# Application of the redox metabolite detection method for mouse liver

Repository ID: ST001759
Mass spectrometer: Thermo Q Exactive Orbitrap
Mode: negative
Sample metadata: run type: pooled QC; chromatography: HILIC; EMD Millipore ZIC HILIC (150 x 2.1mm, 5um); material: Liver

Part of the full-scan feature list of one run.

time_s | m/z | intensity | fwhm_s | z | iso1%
3 | 216.854 | 2.7e5 | 6 | - | -
3 | 294.831 | 2.2e5 | 3 | - | -
5 | 303.233 | 3.3e4 | 4 | - | -
8 | 121.029 | 3.4e5 | 6 | - | -
11 | 115.076 | 4.0e5 | 15 | - | -
11 | 394.966 | 7.9e4 | 3 | - | -
18 | 86.000 | 6.2e4 | 26 | - | -
20 | 162.960 | 5.5e4 | 17 | - | -
21 | 159.066 | 3.1e4 | 45 | - | -
29 | 394.965 | 5.2e4 | 3 | - | -
30 | 121.030 | 3.4e5 | 15 | - | -
30 | 89.024 | 3.1e5 | 26 | - | -
30 | 100.986 | 2.1e5 | 33 | - | -
30 | 220.147 | 4.8e4 | 8 | - | -
30 | 162.983 | 2.8e4 | 18 | - | -
32 | 96.977 | 1.0e5 | 27 | - | -
32 | 221.182 | 3.3e4 | 29 | - | -
35 | 94.030 | 3.0e4 | 9 | - | -
35 | 91.040 | 3.0e4 | 89 | - | -
42 | 93.019 | 3.1e4 | 6 | - | -
45 | 162.960 | 6.9e4 | 27 | - | -
48 | 162.958 | 4.1e4 | 12 | - | -
52 | 394.966 | 1.1e5 | 3 | - | -
52 | 156.943 | 2.9e4 | 81 | - | -
56 | 162.961 | 6.7e4 | 18 | - | -
58 | 201.113 | 2.8e4 | 86 | - | -
62 | 223.134 | 3.5e4 | 9 | - | -
65 | 426.860 | 2.9e4 | 6 | - | -
66 | 394.966 | 7.5e4 | 3 | - | -
68 | 87.045 | 1.5e5 | 6 | - | -
70 | 121.030 | 3.4e5 | 38 | - | -
73 | 89.024 | 2.9e5 | 33 | - | -
73 | 162.960 | 6.7e4 | 5 | - | -
73 | 294.904 | 4.0e4 | 36 | - | -
73 | 310.878 | 3.8e4 | 95 | - | -
74 | 394.966 | 1.0e5 | 3 | - | -
77 | 121.030 | 3.2e5 | 14 | - | -
77 | 96.977 | 9.8e4 | 38 | - | -
79 | 93.019 | 3.8e4 | 36 | - | -
80 | 100.986 | 2.3e5 | 44 | - | -
82 | 162.960 | 8.0e4 | 11 | - | -
88 | 115.076 | 3.9e5 | 15 | - | -
88 | 112.040 | 3.6e4 | 36 | - | -
89 | 394.966 | 3.5e4 | 5 | - | -
91 | 162.961 | 7.8e4 | 15 | - | -
92 | 276.932 | 3.8e4 | 36 | - | -
95 | 312.914 | 2.8e4 | 17 | - | -
98 | 166.054 | 2.4e5 | 127 | - | -
98 | 232.925 | 3.3e4 | 6 | - | -
98 | 350.871 | 3.1e4 | 4 | - | -
100 | 234.158 | 3.1e4 | 15 | - | -
101 | 103.999 | 3.9e4 | 14 | - | -
101 | 134.895 | 3.6e4 | 9 | - | -
101 | 394.966 | 3.6e4 | 6 | - | -
101 | 196.903 | 2.8e4 | 8 | - | -
103 | 143.916 | 3.4e4 | 14 | - | -
103 | 592.365 | 3.1e4 | 6 | - | -
104 | 817.507 | 3.2e5 | 9 | 1 | 52
104 | 745.507 | 2.6e5 | 10 | 1 | 49
104 | 773.539 | 2.6e5 | 10 | 1 | 48
104 | 771.524 | 1.8e5 | 9 | 1 | 55
104 | 416.761 | 1.4e5 | 7 | 2 | 49
104 | 793.507 | 1.0e5 | 9 | 1 | 45
104 | 841.509 | 9.6e4 | 9 | 1 | 45
104 | 769.508 | 8.3e4 | 10 | 1 | 58
104 | 795.522 | 8.3e4 | 10 | 1 | 53
104 | 791.492 | 8.1e4 | 7 | 1 | 45
104 | 843.523 | 5.7e4 | 9 | - | -
104 | 797.537 | 3.9e4 | 7 | - | -
104 | 815.490 | 3.9e4 | 6 | - | -
104 | 855.508 | 3.7e4 | 7 | - | -
105 | 465.305 | 2.8e5 | 6 | 1 | 26
105 | 461.249 | 1.0e5 | 7 | 2 | 44
105 | 402.746 | 7.8e4 | 7 | 2 | 62
105 | 462.257 | 5.2e4 | 7 | 2 | 50
105 | 604.463 | 3.9e4 | 9 | 1 | 38
106 | 459.294 | 3.4e5 | 7 | 1 | 27
106 | 806.503 | 3.2e5 | 12 | 1 | 50
106 | 883.539 | 2.8e5 | 10 | 1 | 56
106 | 782.503 | 2.4e5 | 12 | 1 | 50
106 | 627.502 | 2.0e5 | 9 | 1 | 52
106 | 833.522 | 1.8e5 | 12 | - | -
106 | 404.761 | 1.6e5 | 7 | 2 | 48
106 | 421.227 | 1.3e5 | 9 | - | -
106 | 498.930 | 6.9e4 | 8 | - | -
106 | 881.524 | 6.5e4 | 9 | - | -
106 | 390.746 | 6.2e4 | 9 | 2 | 56
106 | 473.310 | 6.1e4 | 9 | 1 | 27
106 | 832.516 | 5.7e4 | 9 | - | -
106 | 909.554 | 5.5e4 | 7 | 1 | 54
106 | 98.398 | 5.5e4 | 10 | - | -
106 | 98.396 | 4.2e4 | 10 | - | -
106 | 831.507 | 3.4e4 | 6 | - | -
106 | 588.468 | 3.4e4 | 9 | 1 | 30
106 | 98.509 | 3.0e4 | 9 | - | -
106 | 341.196 | 2.8e4 | 16 | - | -
107 | 618.480 | 4.0e4 | 8 | 1 | 44
107 | 403.753 | 2.8e4 | 5 | 2 | 45
107 | 945.361 | 6.8e4 | 7 | - | -
107 | 736.523 | 6.7e4 | 10 | 1 | 38
